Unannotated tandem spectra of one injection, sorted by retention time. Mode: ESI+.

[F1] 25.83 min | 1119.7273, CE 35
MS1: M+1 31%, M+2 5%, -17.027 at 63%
1055.275 = 100.0
939.376 = 52.4
935.475 = 45.9
582.375 = 39.3
840.679 = 22.7
810.485 = 18.4
827.128 = 15.4
808.104 = 13.3
665.568 = 13.0
957.218 = 12.8

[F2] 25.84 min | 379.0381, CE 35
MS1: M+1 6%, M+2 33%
310.987 = 100.0
309.994 = 30.2

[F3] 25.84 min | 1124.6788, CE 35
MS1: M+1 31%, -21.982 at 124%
1066.600 = 100.0
1065.629 = 66.3
1106.615 = 23.6
1105.649 = 15.7
995.643 = 6.8
994.536 = 6.1
1038.729 = 3.8
1096.665 = 3.2
1037.604 = 2.9

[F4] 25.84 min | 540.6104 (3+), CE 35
736.514 = 100.0
491.823 = 73.9
354.492 = 72.1
522.456 = 71.9
784.403 = 66.9
532.030 = 65.7
378.093 = 63.5
524.934 = 61.8
809.591 = 54.6
504.956 = 51.3

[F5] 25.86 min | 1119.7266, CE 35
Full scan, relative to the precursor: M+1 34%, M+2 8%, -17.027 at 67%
1101.959 = 100.0
957.420 = 94.5
828.070 = 87.6
1057.530 = 66.2
383.163 = 65.8
895.182 = 52.6
939.431 = 45.0
970.307 = 36.3
699.314 = 34.3
655.039 = 33.3

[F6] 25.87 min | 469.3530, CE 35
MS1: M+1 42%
450.927 = 100.0
451.734 = 32.9
334.277 = 25.3
340.316 = 23.5
459.914 = 22.5
221.120 = 22.4
433.269 = 19.0
279.024 = 16.0
282.345 = 15.1
419.434 = 14.6

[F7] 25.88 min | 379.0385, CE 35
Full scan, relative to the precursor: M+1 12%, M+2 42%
310.969 = 100.0
310.034 = 36.2

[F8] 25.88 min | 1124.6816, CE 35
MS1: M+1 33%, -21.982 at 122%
1066.615 = 100.0
1065.649 = 79.5
1106.649 = 22.8
1105.678 = 19.6
995.601 = 5.8
994.573 = 5.3
1038.713 = 4.0
1037.669 = 3.6
1096.606 = 3.1
1095.576 = 3.0

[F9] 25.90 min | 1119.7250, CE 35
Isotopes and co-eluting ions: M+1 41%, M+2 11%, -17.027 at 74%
939.169 = 100.0
1101.358 = 85.2
957.158 = 72.1
557.360 = 67.8
1083.244 = 47.4
724.266 = 46.9
990.297 = 46.7
688.016 = 42.5
1091.577 = 38.4
541.137 = 25.9

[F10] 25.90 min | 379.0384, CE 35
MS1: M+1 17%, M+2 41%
310.962 = 100.0
310.029 = 37.3

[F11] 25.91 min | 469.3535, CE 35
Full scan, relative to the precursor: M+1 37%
340.007 = 100.0
190.059 = 65.9
451.339 = 63.1
460.143 = 56.1
450.735 = 26.8
357.391 = 24.5
177.091 = 20.7
187.154 = 18.7
371.041 = 17.8
421.471 = 17.8

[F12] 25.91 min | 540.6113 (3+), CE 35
736.401 = 100.0
440.244 = 77.1
455.461 = 60.3
936.554 = 38.3
465.953 = 35.2
494.494 = 32.8
523.076 = 32.3
327.470 = 29.0
877.861 = 25.2
523.703 = 24.6

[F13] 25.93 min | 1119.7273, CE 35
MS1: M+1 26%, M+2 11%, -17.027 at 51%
810.474 = 100.0
860.651 = 53.4
990.509 = 45.9
775.223 = 42.7
924.741 = 42.7
1065.253 = 37.2
1101.589 = 37.2
1034.369 = 32.5
1072.630 = 28.3
533.904 = 25.6

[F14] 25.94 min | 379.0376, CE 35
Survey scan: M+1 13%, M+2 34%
310.951 = 100.0
309.954 = 32.2

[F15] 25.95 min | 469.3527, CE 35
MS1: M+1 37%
451.204 = 100.0
340.211 = 66.4
422.751 = 64.8
221.096 = 60.8
459.922 = 31.7
219.114 = 29.2
193.076 = 27.0
332.670 = 26.9
345.332 = 26.4
284.097 = 26.3

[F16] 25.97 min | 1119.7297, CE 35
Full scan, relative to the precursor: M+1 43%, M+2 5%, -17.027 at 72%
379.655 = 100.0
649.319 = 89.3
988.174 = 65.4
860.198 = 46.7
963.372 = 45.6
940.749 = 42.7
764.760 = 41.3
957.484 = 37.4
893.792 = 36.1
729.923 = 34.2

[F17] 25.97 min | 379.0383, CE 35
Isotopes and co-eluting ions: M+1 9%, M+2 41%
310.996 = 100.0
310.073 = 37.4

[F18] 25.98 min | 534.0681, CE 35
404.901 = 100.0
403.903 = 59.1
340.166 = 25.3
339.079 = 21.6
458.991 = 4.1
274.915 = 3.8
276.027 = 2.0
209.992 = 2.0

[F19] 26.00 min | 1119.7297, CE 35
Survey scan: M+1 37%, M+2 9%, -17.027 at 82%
939.412 = 100.0
921.255 = 84.7
1087.134 = 77.3
989.800 = 64.3
1101.324 = 56.8
956.863 = 55.4
867.447 = 46.0
1044.063 = 44.7
860.083 = 36.2
903.173 = 35.7

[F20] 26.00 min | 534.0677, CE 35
404.949 = 100.0
404.001 = 58.9
340.151 = 23.6
339.047 = 19.6
274.982 = 5.3
458.975 = 3.2
276.024 = 2.7

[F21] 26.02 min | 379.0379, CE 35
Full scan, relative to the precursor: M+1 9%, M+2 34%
310.958 = 100.0
309.986 = 32.7

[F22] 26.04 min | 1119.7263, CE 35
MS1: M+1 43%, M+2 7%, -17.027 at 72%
777.054 = 100.0
932.951 = 70.7
1008.681 = 68.5
771.255 = 41.4
366.234 = 41.3
1101.143 = 39.7
1047.526 = 39.2
553.110 = 33.3
789.230 = 28.3
816.117 = 23.5

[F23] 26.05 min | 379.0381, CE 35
310.978 = 100.0
309.978 = 30.0

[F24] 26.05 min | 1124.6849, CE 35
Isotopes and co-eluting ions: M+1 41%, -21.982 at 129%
1066.623 = 100.0
1065.671 = 60.3
1106.604 = 23.7
1105.670 = 14.2
995.678 = 7.7
994.657 = 5.5
1038.617 = 3.8
1096.740 = 3.3
1037.667 = 2.6
1095.666 = 2.1

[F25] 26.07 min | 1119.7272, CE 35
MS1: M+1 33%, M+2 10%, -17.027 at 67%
1100.948 = 100.0
1090.480 = 40.5
1086.510 = 31.4
537.049 = 29.4
1003.271 = 28.5
646.400 = 24.3
777.291 = 23.2
731.228 = 20.6
957.510 = 17.5
1001.130 = 11.3

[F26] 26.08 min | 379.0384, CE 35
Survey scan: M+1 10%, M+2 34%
311.021 = 100.0
310.018 = 35.3

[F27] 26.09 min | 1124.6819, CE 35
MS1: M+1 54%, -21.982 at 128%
1066.612 = 100.0
1065.662 = 42.7
1106.713 = 23.2
1105.752 = 11.5
995.536 = 7.6
994.544 = 4.0
1038.678 = 3.5
1096.737 = 2.6
1067.536 = 2.4
864.617 = 2.0

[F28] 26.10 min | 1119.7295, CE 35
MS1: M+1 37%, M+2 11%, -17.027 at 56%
939.241 = 100.0
777.297 = 78.3
1101.173 = 77.0
1083.114 = 73.4
1054.749 = 53.1
667.057 = 48.8
902.506 = 45.5
957.570 = 45.1
427.352 = 37.9
1013.204 = 33.8

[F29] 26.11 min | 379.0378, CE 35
310.981 = 100.0
310.004 = 30.4

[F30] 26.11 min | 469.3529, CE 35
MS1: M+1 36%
451.066 = 100.0
447.957 = 48.5
408.161 = 32.1
460.179 = 25.8
449.940 = 24.2
423.158 = 23.5
424.705 = 22.3
215.150 = 19.8
370.841 = 19.4
395.067 = 18.7

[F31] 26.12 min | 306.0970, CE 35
130.056 = 100.0
287.992 = 6.8

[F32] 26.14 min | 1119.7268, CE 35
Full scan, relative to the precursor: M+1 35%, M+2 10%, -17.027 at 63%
957.289 = 100.0
592.551 = 31.8
1101.160 = 22.9
788.227 = 18.0
777.362 = 10.6
1072.562 = 7.0
1061.823 = 6.4
720.125 = 4.6

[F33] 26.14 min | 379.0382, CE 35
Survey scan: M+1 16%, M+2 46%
310.959 = 100.0
310.054 = 37.6

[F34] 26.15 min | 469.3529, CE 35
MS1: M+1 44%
420.929 = 100.0
397.188 = 89.7
451.139 = 68.8
349.974 = 59.8
209.084 = 51.3
309.195 = 50.7
452.324 = 50.1
423.306 = 47.4
424.184 = 39.5
292.900 = 39.1

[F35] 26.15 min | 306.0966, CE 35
130.070 = 100.0
288.039 = 6.4

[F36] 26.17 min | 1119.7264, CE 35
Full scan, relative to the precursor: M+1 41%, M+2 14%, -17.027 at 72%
939.707 = 100.0
909.527 = 64.8
1101.507 = 56.5
957.251 = 52.0
731.398 = 39.2
793.102 = 37.8
1053.004 = 29.5
643.276 = 19.8
1049.572 = 16.0
990.000 = 15.0

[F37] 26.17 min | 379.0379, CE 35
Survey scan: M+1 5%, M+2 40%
310.929 = 100.0
309.914 = 29.4

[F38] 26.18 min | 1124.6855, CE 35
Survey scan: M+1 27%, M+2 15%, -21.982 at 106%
1066.625 = 100.0
1065.627 = 74.8
1106.613 = 25.4
1105.634 = 18.0
995.569 = 8.1
994.535 = 6.8
1096.728 = 4.0
1038.669 = 3.3
1095.547 = 3.0
863.541 = 2.6

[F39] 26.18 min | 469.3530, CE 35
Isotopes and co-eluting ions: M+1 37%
433.094 = 100.0
451.135 = 92.7
396.240 = 43.7
366.148 = 40.3
439.354 = 38.8
411.306 = 32.3
427.205 = 32.0
353.189 = 30.5
425.084 = 27.4
357.651 = 24.9

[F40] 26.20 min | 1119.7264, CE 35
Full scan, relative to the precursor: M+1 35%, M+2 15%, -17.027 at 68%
1083.958 = 100.0
939.467 = 17.6
853.111 = 14.3
646.297 = 13.0
750.275 = 11.3
369.315 = 9.9
957.426 = 4.9
746.059 = 3.6

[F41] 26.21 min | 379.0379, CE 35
310.987 = 100.0
309.996 = 33.0

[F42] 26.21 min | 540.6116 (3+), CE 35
448.526 = 100.0
521.951 = 76.9
468.505 = 75.6
736.387 = 75.6
378.085 = 55.6
373.180 = 40.2
466.639 = 32.5
399.552 = 30.7
480.873 = 30.2
886.192 = 27.9

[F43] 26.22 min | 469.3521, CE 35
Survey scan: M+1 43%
451.312 = 100.0
411.859 = 89.0
395.655 = 82.0
340.119 = 53.0
404.857 = 45.7
371.342 = 43.6
343.233 = 39.8
423.714 = 34.1
154.969 = 31.4
356.226 = 30.7

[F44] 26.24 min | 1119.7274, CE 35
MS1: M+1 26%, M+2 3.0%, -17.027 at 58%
963.540 = 100.0
1101.713 = 58.4
972.605 = 57.2
1089.373 = 52.5
905.061 = 52.4
957.199 = 36.5
703.303 = 26.5
461.435 = 8.9
807.221 = 6.6

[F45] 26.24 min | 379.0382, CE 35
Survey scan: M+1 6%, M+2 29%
310.964 = 100.0
309.959 = 35.1

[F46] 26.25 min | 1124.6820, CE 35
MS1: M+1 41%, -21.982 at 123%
1066.606 = 100.0
1065.607 = 75.2
1106.625 = 26.9
1105.654 = 17.0
995.572 = 7.2
994.576 = 6.3
1096.723 = 3.9
1038.691 = 3.0
1037.753 = 3.0
1095.604 = 2.9

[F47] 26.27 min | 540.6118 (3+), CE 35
522.394 = 100.0
403.358 = 76.2
735.423 = 57.0
453.006 = 29.5
493.561 = 25.2
378.328 = 23.2
297.360 = 23.0
310.089 = 22.7
497.243 = 15.1
238.283 = 13.7

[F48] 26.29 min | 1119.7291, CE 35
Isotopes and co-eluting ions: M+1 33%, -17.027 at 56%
1081.213 = 100.0
831.173 = 49.3
840.211 = 31.6
957.175 = 27.8
1051.420 = 24.9
821.532 = 21.2
1003.670 = 16.6
1055.136 = 12.9
1083.595 = 11.3
1007.690 = 7.2

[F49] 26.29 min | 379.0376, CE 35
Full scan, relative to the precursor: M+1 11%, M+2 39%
311.084 = 100.0
310.145 = 49.1

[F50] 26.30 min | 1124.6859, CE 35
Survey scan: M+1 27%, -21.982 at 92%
1066.600 = 100.0
1065.659 = 75.4
1106.643 = 25.3
1105.679 = 18.3
995.567 = 7.2
994.611 = 6.3
1038.682 = 3.7
1096.755 = 3.5
1095.628 = 3.1
1037.665 = 2.6

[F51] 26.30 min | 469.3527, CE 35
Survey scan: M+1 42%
451.504 = 100.0
423.210 = 37.1
357.351 = 27.8
431.315 = 24.0
381.736 = 17.8
460.884 = 16.7
358.916 = 12.5
304.971 = 12.3
237.265 = 11.6
315.199 = 11.6

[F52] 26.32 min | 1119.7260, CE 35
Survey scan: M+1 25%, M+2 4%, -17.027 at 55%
1101.443 = 100.0
998.916 = 69.4
957.302 = 55.5
372.218 = 47.0
1055.458 = 43.6
357.400 = 37.1
708.497 = 33.6
764.197 = 33.4
1040.529 = 26.6
895.707 = 26.6

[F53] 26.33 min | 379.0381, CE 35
310.979 = 100.0
309.989 = 30.8

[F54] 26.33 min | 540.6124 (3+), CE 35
736.426 = 100.0
497.612 = 54.8
449.198 = 52.1
523.262 = 51.0
512.636 = 49.2
516.925 = 42.9
505.324 = 41.6
494.733 = 39.2
664.566 = 38.4
256.840 = 30.6

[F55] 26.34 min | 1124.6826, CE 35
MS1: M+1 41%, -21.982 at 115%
1066.597 = 100.0
1065.617 = 89.3
1106.607 = 25.3
1105.654 = 19.5
995.617 = 7.6
994.528 = 7.2
1038.641 = 4.3
1096.595 = 3.9
1095.585 = 3.8
1037.632 = 2.8

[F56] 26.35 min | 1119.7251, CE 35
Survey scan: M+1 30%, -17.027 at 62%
1100.995 = 100.0
775.097 = 30.7
1075.698 = 25.6
1091.403 = 23.1
910.572 = 17.1
1102.078 = 16.4
957.314 = 16.0
921.133 = 12.3
972.623 = 11.9
914.527 = 11.9

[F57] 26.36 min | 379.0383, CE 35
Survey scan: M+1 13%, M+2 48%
310.980 = 100.0
309.999 = 30.6

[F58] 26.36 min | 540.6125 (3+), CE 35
736.286 = 100.0
1096.806 = 77.3
566.511 = 58.3
482.429 = 55.2
718.677 = 54.7
340.611 = 54.2
496.983 = 42.5
505.999 = 37.5
408.318 = 36.5
523.375 = 32.7

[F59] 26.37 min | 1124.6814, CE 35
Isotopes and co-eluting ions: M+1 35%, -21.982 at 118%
1066.625 = 100.0
1065.642 = 64.1
1106.688 = 24.2
1105.798 = 17.2
995.646 = 7.7
994.565 = 6.1
1096.666 = 4.1
1038.564 = 3.5
1037.555 = 2.5

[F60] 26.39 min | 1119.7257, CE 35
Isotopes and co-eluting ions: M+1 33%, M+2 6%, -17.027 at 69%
957.115 = 100.0
1091.381 = 75.9
787.485 = 51.1
655.520 = 47.6
744.854 = 44.0
767.300 = 41.5
1092.896 = 38.9
1087.311 = 32.8
877.040 = 28.5
1083.654 = 27.7

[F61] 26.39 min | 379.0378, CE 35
310.996 = 100.0
310.010 = 32.8

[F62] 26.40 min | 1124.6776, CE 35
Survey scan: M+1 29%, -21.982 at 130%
1066.623 = 100.0
1065.651 = 54.9
1106.660 = 24.5
1105.730 = 10.9
995.612 = 6.2
994.554 = 4.4
1038.602 = 4.2
1096.727 = 3.0
1095.706 = 2.6
864.575 = 2.3

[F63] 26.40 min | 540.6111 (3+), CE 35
736.391 = 100.0
497.717 = 80.0
476.845 = 61.7
327.310 = 51.3
379.216 = 51.0
668.106 = 48.9
509.934 = 44.5
437.896 = 34.0
471.987 = 26.4
808.142 = 25.5

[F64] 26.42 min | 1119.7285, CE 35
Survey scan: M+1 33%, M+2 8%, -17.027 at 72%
838.412 = 100.0
602.612 = 82.7
1087.622 = 58.3
1102.915 = 37.6
606.798 = 30.4
1092.742 = 26.7
632.567 = 25.1
564.332 = 17.8
790.662 = 17.2
1082.854 = 12.4

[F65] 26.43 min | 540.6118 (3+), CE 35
497.922 = 100.0
522.184 = 85.6
430.255 = 73.8
461.988 = 67.2
310.098 = 54.4
466.480 = 54.2
410.232 = 53.3
491.297 = 47.5
251.490 = 43.0
362.165 = 39.7

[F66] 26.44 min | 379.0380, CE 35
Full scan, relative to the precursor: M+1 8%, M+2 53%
310.954 = 100.0
309.994 = 31.2

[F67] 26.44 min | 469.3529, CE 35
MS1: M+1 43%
382.892 = 100.0
429.787 = 99.4
405.483 = 79.5
277.180 = 72.6
340.227 = 63.9
452.470 = 60.6
357.410 = 57.3
451.295 = 52.4
371.213 = 50.5
423.194 = 42.1

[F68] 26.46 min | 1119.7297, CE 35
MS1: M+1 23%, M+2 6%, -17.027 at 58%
957.294 = 100.0
962.934 = 51.7
1101.535 = 48.1
1038.894 = 47.9
942.927 = 46.1
590.067 = 39.2
599.143 = 38.7
1069.388 = 37.2
1057.485 = 28.6
893.413 = 22.8

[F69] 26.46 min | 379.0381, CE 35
311.051 = 100.0
310.066 = 42.1

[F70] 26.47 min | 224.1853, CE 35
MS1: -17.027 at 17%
208.047 = 100.0
207.081 = 64.0
209.860 = 11.3
196.959 = 5.2
183.068 = 4.8
161.074 = 3.9
206.181 = 3.3
196.116 = 2.7

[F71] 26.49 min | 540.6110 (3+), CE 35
736.389 = 100.0
442.369 = 33.8
491.356 = 32.6
512.247 = 32.2
221.315 = 28.1
463.391 = 26.2
379.318 = 25.3
368.355 = 24.6
472.030 = 24.0
481.281 = 23.4

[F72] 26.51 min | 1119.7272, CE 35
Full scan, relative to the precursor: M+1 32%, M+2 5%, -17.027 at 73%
1092.079 = 100.0
939.366 = 41.8
510.145 = 38.2
1083.633 = 28.9
990.276 = 28.3
920.171 = 19.8
752.568 = 18.0
988.403 = 17.4
502.468 = 15.3

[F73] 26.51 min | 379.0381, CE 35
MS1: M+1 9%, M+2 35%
310.951 = 100.0
310.013 = 32.8

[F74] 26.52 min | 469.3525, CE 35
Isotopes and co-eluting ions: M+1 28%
451.222 = 100.0
419.884 = 55.0
334.981 = 46.9
357.286 = 33.4
210.860 = 32.3
378.203 = 24.0
306.183 = 21.5
253.153 = 21.2
340.180 = 16.5
311.942 = 15.7

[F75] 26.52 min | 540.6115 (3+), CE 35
481.955 = 100.0
523.286 = 61.5
491.141 = 58.2
171.230 = 44.9
522.341 = 42.1
518.252 = 33.6
440.893 = 31.6
369.565 = 28.3
351.805 = 22.6
497.139 = 22.5

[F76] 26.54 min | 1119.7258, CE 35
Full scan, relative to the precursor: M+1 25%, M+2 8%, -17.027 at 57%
921.478 = 100.0
907.288 = 79.4
1101.820 = 50.8
810.941 = 44.7
1019.475 = 43.2
937.385 = 35.8
1092.608 = 26.2
975.556 = 20.3

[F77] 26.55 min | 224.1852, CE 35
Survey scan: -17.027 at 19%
208.152 = 100.0
207.140 = 29.7
210.091 = 8.2
182.942 = 3.6
197.011 = 3.0
211.998 = 2.3
206.202 = 2.0

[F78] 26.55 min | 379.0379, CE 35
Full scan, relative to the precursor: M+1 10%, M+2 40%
310.983 = 100.0
310.010 = 27.4

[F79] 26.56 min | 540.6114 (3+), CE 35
626.577 = 100.0
496.943 = 65.5
522.239 = 62.0
270.896 = 53.4
435.144 = 48.9
482.358 = 47.3
443.350 = 46.4
212.162 = 44.1
264.347 = 41.2
378.392 = 40.9

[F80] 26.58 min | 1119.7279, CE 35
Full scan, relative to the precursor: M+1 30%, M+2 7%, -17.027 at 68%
951.520 = 100.0
810.398 = 95.8
815.191 = 73.7
907.539 = 62.0
872.212 = 60.9
1091.574 = 52.7
792.449 = 32.8
759.094 = 28.2
957.250 = 21.5
578.758 = 18.5

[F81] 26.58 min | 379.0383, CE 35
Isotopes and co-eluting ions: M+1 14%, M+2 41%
310.983 = 100.0
309.967 = 30.8

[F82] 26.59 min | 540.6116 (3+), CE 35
513.961 = 100.0
523.376 = 80.6
392.774 = 72.3
196.347 = 43.9
635.469 = 41.4
377.896 = 34.3
351.251 = 33.2
497.936 = 32.3
736.447 = 29.3
494.132 = 28.8

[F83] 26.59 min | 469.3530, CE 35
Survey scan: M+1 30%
451.241 = 100.0
357.266 = 23.9
388.296 = 19.7
167.187 = 16.7
387.176 = 15.8
460.177 = 15.5
372.147 = 14.4
298.013 = 13.8
382.912 = 13.8
292.084 = 12.0

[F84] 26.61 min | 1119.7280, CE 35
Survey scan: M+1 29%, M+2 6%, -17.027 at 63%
794.216 = 100.0
957.497 = 91.9
926.375 = 80.6
942.238 = 78.6
1087.103 = 61.2
956.125 = 61.2
737.112 = 61.1
830.362 = 53.0
859.388 = 38.7
909.523 = 36.6

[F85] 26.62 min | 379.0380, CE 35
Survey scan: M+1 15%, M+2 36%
310.998 = 100.0
310.042 = 38.0

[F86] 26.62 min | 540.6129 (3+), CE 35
522.649 = 100.0
736.482 = 97.6
485.310 = 75.9
378.127 = 71.9
510.805 = 66.2
507.958 = 65.0
509.406 = 57.1
441.217 = 49.2
519.090 = 48.7
411.257 = 34.6

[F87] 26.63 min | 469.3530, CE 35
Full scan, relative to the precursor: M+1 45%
451.216 = 100.0
463.045 = 41.6
356.852 = 39.7
459.741 = 31.9
380.751 = 29.0
411.210 = 24.7
422.728 = 21.0
259.304 = 19.2
355.307 = 18.7
397.230 = 17.4

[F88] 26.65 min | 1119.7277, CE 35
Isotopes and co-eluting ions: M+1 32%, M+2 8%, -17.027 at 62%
1001.308 = 100.0
785.314 = 78.0
957.222 = 72.5
1054.663 = 71.4
1101.410 = 53.1
660.637 = 46.6
1087.667 = 42.7
873.306 = 41.2
880.321 = 36.8

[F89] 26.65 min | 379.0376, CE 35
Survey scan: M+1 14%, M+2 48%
310.966 = 100.0
310.043 = 38.3

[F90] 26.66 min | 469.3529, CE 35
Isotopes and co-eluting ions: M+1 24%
451.279 = 100.0
444.337 = 38.7
459.900 = 27.0
394.066 = 26.4
321.955 = 25.7
372.186 = 22.4
145.121 = 20.7
439.521 = 19.0
382.411 = 17.8
452.305 = 17.0

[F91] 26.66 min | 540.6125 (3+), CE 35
462.423 = 100.0
476.388 = 97.3
527.403 = 93.3
411.299 = 93.1
523.319 = 71.4
510.358 = 71.3
381.078 = 66.1
494.610 = 47.5
524.515 = 44.0
386.978 = 38.4

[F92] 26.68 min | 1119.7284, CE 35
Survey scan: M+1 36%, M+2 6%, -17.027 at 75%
1012.594 = 100.0
1001.474 = 97.6
633.332 = 60.9
901.296 = 55.0
908.446 = 53.2
962.684 = 47.0
919.438 = 41.4
457.079 = 39.3
777.266 = 32.1
1061.518 = 30.2

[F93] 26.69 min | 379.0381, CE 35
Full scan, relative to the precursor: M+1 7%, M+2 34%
310.966 = 100.0
309.997 = 29.7

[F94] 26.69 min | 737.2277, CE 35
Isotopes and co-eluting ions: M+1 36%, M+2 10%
368.996 = 100.0
207.116 = 73.7
351.181 = 44.7
565.114 = 30.4
385.091 = 28.0
403.069 = 26.1
574.752 = 21.8
583.057 = 21.5
421.106 = 20.0
719.259 = 20.0

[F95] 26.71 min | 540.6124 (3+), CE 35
736.505 = 100.0
528.702 = 48.2
462.447 = 40.7
495.743 = 31.8
267.302 = 24.0
251.154 = 19.8
488.447 = 16.7
378.001 = 7.9
401.633 = 7.4
309.766 = 6.2

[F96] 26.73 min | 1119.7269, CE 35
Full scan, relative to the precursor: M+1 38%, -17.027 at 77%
837.829 = 100.0
939.090 = 98.5
1080.338 = 85.2
724.959 = 82.2
795.459 = 76.9
957.191 = 63.3
1018.994 = 58.8
673.057 = 55.0
911.555 = 53.7
934.132 = 53.7

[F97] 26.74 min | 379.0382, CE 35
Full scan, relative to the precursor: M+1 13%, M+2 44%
311.028 = 100.0
310.125 = 42.7

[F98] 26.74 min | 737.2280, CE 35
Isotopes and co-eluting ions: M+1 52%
369.058 = 100.0
207.091 = 80.4
351.084 = 34.4
575.146 = 29.3
385.157 = 25.3
421.192 = 20.4
547.191 = 19.5
565.129 = 18.5
583.082 = 16.4
355.131 = 15.5

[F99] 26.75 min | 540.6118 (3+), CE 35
736.410 = 100.0
466.232 = 89.0
522.233 = 85.5
497.248 = 79.0
491.258 = 73.6
315.266 = 67.3
471.342 = 61.9
728.099 = 55.5
626.275 = 54.6
531.856 = 52.7

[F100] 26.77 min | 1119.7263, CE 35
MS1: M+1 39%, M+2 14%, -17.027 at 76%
957.100 = 100.0
1000.603 = 85.4
1090.704 = 84.0
852.328 = 60.5
878.101 = 54.4
1076.205 = 43.8
455.115 = 34.0
1101.401 = 33.2
676.204 = 28.7
921.217 = 28.7

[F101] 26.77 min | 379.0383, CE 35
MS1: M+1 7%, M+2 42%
311.021 = 100.0
310.114 = 39.0

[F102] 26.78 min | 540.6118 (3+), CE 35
776.100 = 100.0
378.987 = 74.5
523.399 = 68.4
583.200 = 52.3
310.309 = 49.0
202.305 = 40.1
494.490 = 39.2
483.175 = 38.1
872.564 = 32.4
505.280 = 26.3

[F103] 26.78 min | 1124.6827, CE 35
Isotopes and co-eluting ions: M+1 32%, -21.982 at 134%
1066.631 = 100.0
1065.657 = 60.8
1106.697 = 22.6
1105.801 = 14.7
994.706 = 5.1
995.601 = 4.5
1038.684 = 3.8
1096.706 = 3.7
863.435 = 2.3

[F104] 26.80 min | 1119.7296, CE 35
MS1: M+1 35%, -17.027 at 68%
982.985 = 100.0
887.859 = 67.7
1083.875 = 60.1
1101.273 = 48.3
1067.626 = 41.8
665.050 = 19.0

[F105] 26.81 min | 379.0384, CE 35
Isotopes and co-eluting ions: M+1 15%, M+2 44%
311.046 = 100.0
310.063 = 44.4

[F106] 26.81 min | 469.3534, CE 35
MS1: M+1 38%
451.243 = 100.0
453.093 = 59.7
433.230 = 47.1
399.148 = 32.5
354.242 = 32.1
341.199 = 27.6
310.736 = 24.6
423.001 = 21.0
357.380 = 20.7
462.658 = 14.7

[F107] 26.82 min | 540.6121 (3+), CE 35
736.264 = 100.0
467.163 = 47.5
523.237 = 44.7
310.438 = 32.9
404.569 = 31.8
403.212 = 31.0
344.535 = 28.6
489.398 = 28.4
412.528 = 27.4
522.270 = 24.8

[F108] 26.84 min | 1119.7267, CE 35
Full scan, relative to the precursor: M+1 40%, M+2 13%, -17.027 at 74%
607.574 = 100.0
722.616 = 85.4
713.432 = 84.7
962.630 = 81.7
1060.572 = 75.3
964.243 = 71.5
1101.766 = 51.9
701.761 = 50.8
592.347 = 45.6
1055.667 = 38.7

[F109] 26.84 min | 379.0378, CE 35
310.977 = 100.0
310.027 = 33.5

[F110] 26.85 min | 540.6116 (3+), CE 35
442.136 = 100.0
736.394 = 90.0
415.992 = 79.6
327.182 = 75.7
406.457 = 62.3
167.123 = 56.9
273.370 = 41.4
522.324 = 38.6
495.234 = 32.1
464.149 = 30.1

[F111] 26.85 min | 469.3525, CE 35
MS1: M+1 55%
451.030 = 100.0
410.907 = 69.7
446.746 = 66.7
340.194 = 59.6
335.092 = 54.4
408.885 = 45.1
451.674 = 40.2
433.195 = 33.0
393.010 = 31.6
288.990 = 31.2

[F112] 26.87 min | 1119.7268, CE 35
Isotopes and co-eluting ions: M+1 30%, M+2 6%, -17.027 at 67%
632.564 = 100.0
638.124 = 99.2
1044.386 = 87.4
1091.854 = 81.7
763.592 = 60.6
890.596 = 56.2
1102.481 = 55.2

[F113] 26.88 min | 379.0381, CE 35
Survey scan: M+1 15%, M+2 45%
310.961 = 100.0
310.054 = 43.5

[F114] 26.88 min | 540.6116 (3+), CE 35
351.369 = 100.0
526.405 = 97.8
522.285 = 79.8
586.453 = 66.1
180.824 = 62.9
309.851 = 47.7
407.016 = 43.8
331.355 = 41.2
467.133 = 37.4
249.192 = 34.7

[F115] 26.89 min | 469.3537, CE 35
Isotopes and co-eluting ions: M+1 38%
451.133 = 100.0
453.141 = 64.6
411.042 = 60.1
340.264 = 59.6
452.363 = 59.5
433.381 = 58.9
395.456 = 58.1
439.064 = 44.7
404.149 = 37.8
301.319 = 34.7

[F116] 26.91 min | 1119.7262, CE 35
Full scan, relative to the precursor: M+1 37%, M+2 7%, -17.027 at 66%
1087.229 = 100.0
819.288 = 59.6
1101.409 = 56.3
750.224 = 56.3
682.877 = 34.9
957.530 = 22.7
939.447 = 20.8

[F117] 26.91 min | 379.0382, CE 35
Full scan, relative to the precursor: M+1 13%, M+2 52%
311.003 = 100.0
310.000 = 32.5

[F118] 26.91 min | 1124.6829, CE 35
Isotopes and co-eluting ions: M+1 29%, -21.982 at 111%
1066.630 = 100.0
1065.675 = 29.5
1106.647 = 25.6
1105.670 = 6.6
995.579 = 5.1
1096.648 = 3.6
1038.682 = 3.4
994.524 = 3.0

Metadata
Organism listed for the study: Brassica oleracea var. capitata
MS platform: LTQ-FT (Thermo Fisher Scientific)
Sample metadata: organism: Brassica oleracea var. capitata; cultivar: Kanpachi; tissue: leaf
Study: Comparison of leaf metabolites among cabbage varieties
